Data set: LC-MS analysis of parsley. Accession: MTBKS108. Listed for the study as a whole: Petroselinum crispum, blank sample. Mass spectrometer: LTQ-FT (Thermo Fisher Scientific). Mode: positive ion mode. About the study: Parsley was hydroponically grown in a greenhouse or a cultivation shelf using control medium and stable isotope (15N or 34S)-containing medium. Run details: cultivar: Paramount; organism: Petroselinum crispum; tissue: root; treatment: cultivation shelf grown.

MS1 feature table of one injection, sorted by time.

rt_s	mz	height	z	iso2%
2599	850.3178	4.7e4	1	5
2599	515.6934	3.2e4	2	-
2599	641.2266	2.9e4	1	-
2601	671.2361	8.8e4	1	3
2601	675.1248	7.2e4	1	5
2601	441.1409	3.8e4	1	-
2601	497.1160	2.9e4	1	-
2601	682.2594	2.5e4	1	-
2601	581.2258	2.4e4	1	-
2601	423.1305	1.6e4	1	-
2604	666.2634	9.0e4	1	3
2604	674.1181	4.5e4	-	-
2604	434.2037	1.5e4	1	-
2611	554.2252	3.3e4	1	-
2611	374.1458	1.8e4	1	-
2614	409.1503	1.0e5	1	-
2614	391.1398	5.0e4	1	-
2614	643.2614	2.4e4	1	-
2616	688.2467	8.0e4	1	3
2616	459.1807	5.2e4	1	-
2616	465.2345	4.3e4	1	-
2616	510.2925	3.3e4	1	-
2616	447.2239	1.6e4	1	-
2618	787.3308	9.8e4	1	7
2618	373.1290	6.7e4	1	-
2618	552.2090	5.8e4	1	-
2618	343.1183	5.8e4	-	-
2618	699.2669	5.3e4	1	6
2623	516.2025	7.2e4	1	2
2623	581.1518	5.2e4	1	-
2623	278.0858	4.5e4	1	-
2626	629.1731	2.4e4	1	-
2626	658.2340	1.8e4	1	-
2628	372.0284	7.7e4	1	3
2628	696.3877	3.9e4	2	-
2630	606.0697	3.1e4	1	5
2630	595.1270	3.1e4	1	-
2630	324.2080	2.0e4	-	-
2633	415.1244	3.7e4	1	-
2633	586.1783	2.6e4	1	-
2633	453.2344	1.7e4	1	-
2635	387.1085	1.6e4	1	-
2638	727.2098	9.6e4	1	4
2638	545.1882	4.4e4	1	-
2640	697.1636	2.2e4	1	-
2642	611.2349	9.8e4	1	2
2642	694.2212	6.3e4	1	3
2642	503.1925	4.2e4	1	-
2642	497.1152	2.1e4	1	-
2645	725.1588	2.8e4	1	4
2645	653.2248	2.2e4	1	-
2645	489.1770	1.9e4	1	-
2647	419.1924	1.6e4	1	-
2652	389.1815	3.1e4	1	-
2652	477.1981	2.2e4	1	-
2652	417.1040	1.8e4	1	-
2652	787.2107	1.7e4	1	-
2657	505.2654	5.9e4	1	-
2660	963.2437	2.4e4	1	11
2660	681.1683	2.1e4	1	-
2662	470.1667	1.1e5	1	1
2662	814.2143	1.0e5	1	-
2662	498.1985	2.0e4	1	-
2665	313.0923	7.7e4	1	-
2665	453.1401	7.0e4	1	2
2665	605.1883	6.1e4	1	-
2665	331.1029	6.0e4	1	-
2665	485.1304	2.7e4	1	-
2665	648.2154	2.6e4	1	-
2672	626.2100	3.4e4	1	-
2675	543.1728	4.7e4	1	-
2675	781.2519	4.4e4	1	5
2675	611.1630	1.9e4	1	-
2680	580.2258	4.0e4	1	-
2682	509.2401	2.1e4	-	-
2684	450.1986	6.0e4	1	-
2684	636.2169	2.1e4	1	-
2687	415.1614	3.7e4	1	-
2687	875.3190	2.2e4	1	-
2687	544.1621	2.0e4	1	-
2687	425.0942	2.0e4	1	-
2689	307.1033	4.6e4	-	-
2689	681.2275	2.5e4	1	-
2689	929.2846	2.4e4	1	-
2691	515.1265	8.6e4	1	-
2691	761.1258	6.6e4	1	-
2691	689.1964	6.0e4	1	4
2691	727.1605	4.1e4	1	11
2691	430.1361	3.9e4	1	-
2691	497.1024	2.4e4	1	-
2691	975.2169	1.6e4	1	-
2694	993.2270	7.9e4	1	-
2694	459.1516	6.5e4	1	-
2694	752.2651	6.4e4	1	4
2694	768.2604	4.0e4	1	8
2694	760.1194	3.5e4	-	-
2694	443.0840	2.4e4	1	-
2694	381.0662	1.8e4	-	-
2696	651.1588	1.1e5	1	-
2696	575.2726	2.9e4	1	-
2696	724.2050	2.8e4	1	7
2696	734.1669	1.8e4	2	-
2698	488.1785	8.3e4	1	-
2698	307.1033	7.2e4	1	-
2698	471.1516	7.2e4	1	-
2698	516.2101	1.6e4	1	-
2701	667.1537	9.6e4	1	3
2705	373.1302	2.2e4	1	-
2705	533.2053	1.8e4	1	-
2707	1271.3713	4.8e4	1	-
2707	598.2560	1.9e4	1	-
2710	1145.3903	1.1e5	1	11
2710	565.0074	2.6e4	-	-
2710	1171.3780	2.2e4	1	-
2710	385.1520	1.6e4	-	-
2712	1129.3748	4.2e4	1	-
2712	282.8330	1.6e4	-	-
2714	626.2878	7.4e4	1	-
2714	565.1035	2.2e4	1	-
2714	376.6676	1.9e4	-	-
2716	561.1667	8.3e4	-	-
2716	573.2796	4.7e4	-	-
2716	557.2568	4.6e4	-	-
2716	557.2282	4.6e4	-	-
2716	573.3092	4.5e4	-	-
2716	565.2999	4.2e4	1	-
2716	565.0094	4.0e4	-	-
2716	565.1076	2.8e4	1	-
2716	613.8367	1.7e4	-	-
2716	565.0948	1.7e4	1	-
2716	526.1479	1.6e4	-	-
2716	376.8822	1.5e4	-	-
2718	566.1752	8.1e4	1	19
2718	569.2098	6.2e4	1	-
2718	697.2069	4.6e4	1	-
2718	1130.2482	4.4e4	-	-
2718	567.1720	3.4e4	1	-
2718	561.1453	3.4e4	1	-
2718	567.5323	2.1e4	-	-
2718	562.7969	1.8e4	-	-
2718	161.5782	1.7e4	-	-
2718	517.7165	1.7e4	-	-
2718	962.2387	1.7e4	-	-
2718	581.5298	1.7e4	-	-
2718	964.8175	1.7e4	-	-
2718	562.1580	1.7e4	-	-
2718	433.1166	1.6e4	-	-
2720	113.0340	5.5e4	-	-
2720	564.1533	5.3e4	-	-
2720	514.1901	4.8e4	1	-
2720	569.2206	3.3e4	1	-
2720	188.5007	3.1e4	3	-
2720	563.1548	3.0e4	-	-
2720	565.1101	2.9e4	1	-
2720	565.1142	2.7e4	1	-
2720	226.0279	2.7e4	-	-
2720	226.1888	2.6e4	-	-
2720	376.8805	2.6e4	3	-
2720	1125.3211	2.6e4	1	-
2720	188.2777	2.6e4	3	-
2720	565.2030	2.4e4	1	-
2720	113.0741	2.3e4	-	-
2720	188.6124	2.3e4	-	-
2720	125.6310	2.1e4	-	-
2720	225.8677	2.0e4	-	-
2720	161.4963	2.0e4	-	-
2720	1131.2352	2.0e4	-	-
2720	377.7753	2.0e4	-	-
2720	226.3496	2.0e4	-	-
2720	565.0992	1.9e4	1	-
2720	113.1143	1.9e4	-	-
2720	565.2146	1.9e4	1	-
2720	282.4623	1.8e4	2	-
2720	1121.3560	1.8e4	1	-
2720	1137.3848	1.8e4	1	-
2720	161.6603	1.7e4	-	-
2720	226.0681	1.7e4	-	-
2720	226.2287	1.7e4	-	-
2720	519.2098	1.6e4	-	-
2720	843.0918	1.6e4	-	-
2720	565.0832	1.6e4	-	-
2720	125.5319	1.6e4	-	-
2720	282.5247	1.5e4	-	-
2720	161.4144	1.5e4	-	-
2720	112.9939	1.5e4	-	-
2722	1129.2301	7.7e4	-	-
2722	569.1994	7.5e4	-	-
2722	557.2158	3.4e4	1	-
2722	573.3234	3.3e4	1	-
2722	377.3275	2.6e4	3	-
2722	1133.3381	2.5e4	1	29
2724	1129.2571	6.8e4	-	-
2724	557.2486	2.7e4	-	-
2724	573.2872	2.7e4	-	-
2724	1129.1610	2.4e4	-	-
2724	510.2957	2.0e4	-	-
2724	613.8248	1.6e4	-	-
2726	561.1810	6.3e4	-	-
2726	569.1854	5.6e4	-	-
2726	557.2392	4.6e4	-	-
2726	573.2975	4.5e4	-	-
2726	561.1935	3.2e4	-	-
2726	569.1767	2.0e4	-	-
2726	1271.3859	1.6e4	-	-
2732	1145.3894	6.2e4	1	-
2732	660.1086	2.0e4	1	-
2735	598.2549	3.2e4	1	-
2735	993.2998	2.5e4	1	10
2735	385.1519	1.9e4	-	-
2737	783.2053	3.8e4	1	-
2741	446.1682	1.0e5	1	-
2741	411.1311	4.0e4	1	-
2741	545.2994	2.8e4	1	-
2744	503.1943	2.7e4	1	-
2748	436.1665	1.7e4	2	-
2751	514.1879	8.6e4	1	2
2751	693.2810	2.5e4	1	-
2753	476.1783	7.4e4	1	11
2753	1159.3242	6.6e4	1	10
2755	1189.3353	1.1e5	1	7
2755	301.0718	1.8e4	1	-
2758	722.3278	1.6e4	1	-
2760	697.2383	1.7e4	1	-
2760	549.1783	1.6e4	1	-
2763	453.1411	4.1e4	1	-
2765	540.1961	4.3e4	-	-
2765	584.2667	2.9e4	1	-
2768	328.1224	3.4e4	1	-
2770	813.2142	7.8e4	1	4
2770	641.2271	3.4e4	1	-
2773	291.0988	1.9e4	1	-
2775	739.2662	3.2e4	1	5
2777	711.2323	2.9e4	1	5
2777	301.0719	1.9e4	1	-
2779	635.2172	9.0e4	1	4
2779	1283.4209	8.4e4	1	9
2779	313.0934	2.1e4	-	-
2782	671.2209	5.7e4	1	-
2782	301.0721	2.8e4	1	-
2782	734.3089	2.5e4	1	-
2782	727.2062	2.4e4	1	6
2784	595.1496	8.6e4	1	6
2791	498.2569	4.9e4	1	-
2791	339.0935	1.9e4	-	-
2791	548.1942	1.6e4	2	-
2794	357.1345	9.3e4	1	-
2794	519.1887	4.2e4	1	-
2794	389.0886	1.6e4	-	-
2796	518.2195	2.6e4	1	-
2798	341.1400	2.1e4	-	-
2801	584.2683	2.8e4	1	-
2803	491.2274	2.6e4	1	-
2805	746.1087	2.0e4	1	14
2808	1301.3270	1.1e5	1	9
2808	745.1019	2.3e4	-	-
2810	519.1173	1.8e4	1	-
2812	560.2011	3.7e4	1	-
2812	425.0950	2.5e4	1	-
2815	815.2823	1.1e5	1	5
2815	965.3178	2.0e4	1	-
2815	479.1213	1.5e4	1	-
2817	666.2290	3.4e4	1	-
2819	451.0894	4.0e4	1	-
2819	712.3271	1.8e4	-	-
2821	526.2605	5.6e4	1	-
2821	671.2233	4.1e4	1	-
2821	263.6336	1.7e4	-	-
2824	476.1783	6.1e4	1	-
2824	631.1911	1.7e4	1	-
2826	341.1396	3.7e4	1	-
2826	706.2754	3.5e4	1	-
2826	661.2743	3.1e4	1	-
2828	711.2325	9.6e4	1	4
2828	979.3312	6.3e4	1	9
2828	434.2038	4.5e4	1	-
2828	399.1667	4.3e4	1	-
2830	746.2703	1.1e5	1	4
2830	641.2275	2.7e4	1	-
2830	549.1620	2.1e4	1	-
2835	857.3097	3.2e4	1	8
2835	785.2714	1.8e4	1	-
2835	875.3226	1.6e4	1	-
2835	649.4377	1.6e4	1	-
2838	893.3306	7.7e4	1	7
2838	436.1668	1.6e4	2	-
2840	751.3148	3.9e4	1	6
2840	540.1976	3.4e4	-	-
2840	681.2601	3.2e4	1	-
2840	679.3034	1.9e4	1	-
2844	645.1191	3.6e4	1	-
2844	521.1332	2.1e4	1	-
2846	581.1708	5.2e4	1	-
2846	677.6198	3.2e4	2	-
2846	486.2587	2.6e4	1	-
2846	339.0943	1.7e4	-	-
2848	646.2267	5.2e4	-	-
2848	656.1589	4.8e4	-	-
2850	661.2600	2.5e4	-	-
2850	663.1429	1.8e4	2	-
2853	646.2062	6.9e4	1	-
2853	641.3512	2.8e4	-	-
2853	746.1107	1.8e4	-	-
2853	647.1960	1.6e4	-	-
2855	356.6673	1.1e5	2	-
2855	661.2807	4.7e4	-	-
2855	712.3323	3.5e4	-	-
2855	462.2374	2.2e4	-	-
2857	656.1936	9.0e4	-	-
2857	130.1542	5.0e4	-	-
2857	641.2935	4.8e4	-	-
2857	435.5564	2.2e4	-	-
2857	1302.2106	1.8e4	-	-
2857	581.5346	1.8e4	-	-
2857	650.8995	1.7e4	2	-
2857	144.8549	1.5e4	-	-
2860	434.1019	1.1e5	-	-
2860	260.4703	1.1e5	-	-
2860	260.6310	9.6e4	-	-
2860	144.7434	9.3e4	-	-
2860	118.8041	9.2e4	-	-
2860	186.1503	9.2e4	-	-
2860	118.8375	9.0e4	-	-
2860	260.2700	8.6e4	-	-
2860	186.0684	8.4e4	-	-
2860	144.6938	8.3e4	-	-
2860	647.1654	8.2e4	-	-
2860	118.8710	6.9e4	-	-
2860	647.1716	6.1e4	-	-
2860	186.1300	6.0e4	-	-
2860	144.7557	5.9e4	-	-
2860	260.3098	5.8e4	-	-
2860	433.6562	5.7e4	-	-
2860	186.0480	5.5e4	-	-
2860	144.7061	5.4e4	-	-
2860	217.6150	5.3e4	-	-
2860	118.9044	5.2e4	-	-
2860	260.7918	4.2e4	-	-
2860	324.8320	3.9e4	-	-
2860	360.5549	3.8e4	-	-
2860	296.7965	3.6e4	-	-
2860	144.8053	3.5e4	-	-
2860	100.1754	3.1e4	-	-
2860	187.2265	3.0e4	-	-
2860	1303.1972	3.0e4	-	-
2860	100.2050	2.8e4	-	-
2860	108.5019	2.7e4	-	-
2860	118.4281	2.5e4	-	-
2860	434.0047	2.5e4	-	-
2860	296.9598	2.2e4	-	-
2860	658.2482	2.1e4	-	-
2860	100.2467	2.1e4	-	-
2860	260.9124	2.0e4	-	-
2860	435.5533	2.0e4	-	-
2860	360.3141	2.0e4	-	-
2860	260.6714	2.0e4	-	-
2860	118.3701	2.0e4	-	-
2860	100.1516	2.0e4	-	-
2860	186.3145	1.9e4	-	-
2860	434.4354	1.9e4	-	-
2860	433.9955	1.8e4	-	-
2860	145.3155	1.6e4	-	-
2860	650.9089	1.5e4	2	-
2862	162.9201	5.3e4	-	-
2862	646.1505	4.4e4	-	-
2862	144.6442	3.7e4	-	-
2862	108.5576	3.5e4	-	-
2862	100.2229	3.4e4	-	-
2862	108.5013	3.3e4	-	-
2862	216.5005	3.0e4	-	-
2862	260.1095	2.8e4	-	-
2862	130.4761	2.6e4	-	-
2862	645.1930	2.6e4	-	-
2862	552.4653	2.6e4	-	-
2862	651.2615	2.6e4	-	-
2862	962.2376	2.5e4	-	-
2862	651.2665	2.5e4	-	-
2862	144.6565	2.4e4	-	-
2862	652.2049	2.2e4	-	-
2862	118.4614	2.1e4	-	-
2862	433.2113	2.0e4	-	-
2862	1307.2282	1.9e4	-	-
2862	260.1492	1.9e4	-	-
2862	260.6659	1.8e4	-	-
2862	651.2970	1.8e4	-	-
2862	130.5162	1.8e4	-	-
2862	186.1116	1.6e4	-	-
2862	163.1074	1.5e4	-	-
2865	130.3954	9.7e4	-	-
2865	162.7306	8.5e4	-	-
2865	130.1545	8.1e4	-	-
2865	641.2988	6.6e4	-	-
2865	661.3201	6.5e4	-	-
2865	646.1585	6.4e4	-	-
2865	661.3587	5.8e4	-	-
2865	641.2603	5.7e4	-	-
2865	162.9804	5.1e4	-	-
2865	162.9816	4.8e4	-	-
2865	130.2333	4.6e4	-	-
2865	118.4364	4.0e4	-	-
2865	100.1991	4.0e4	-	-
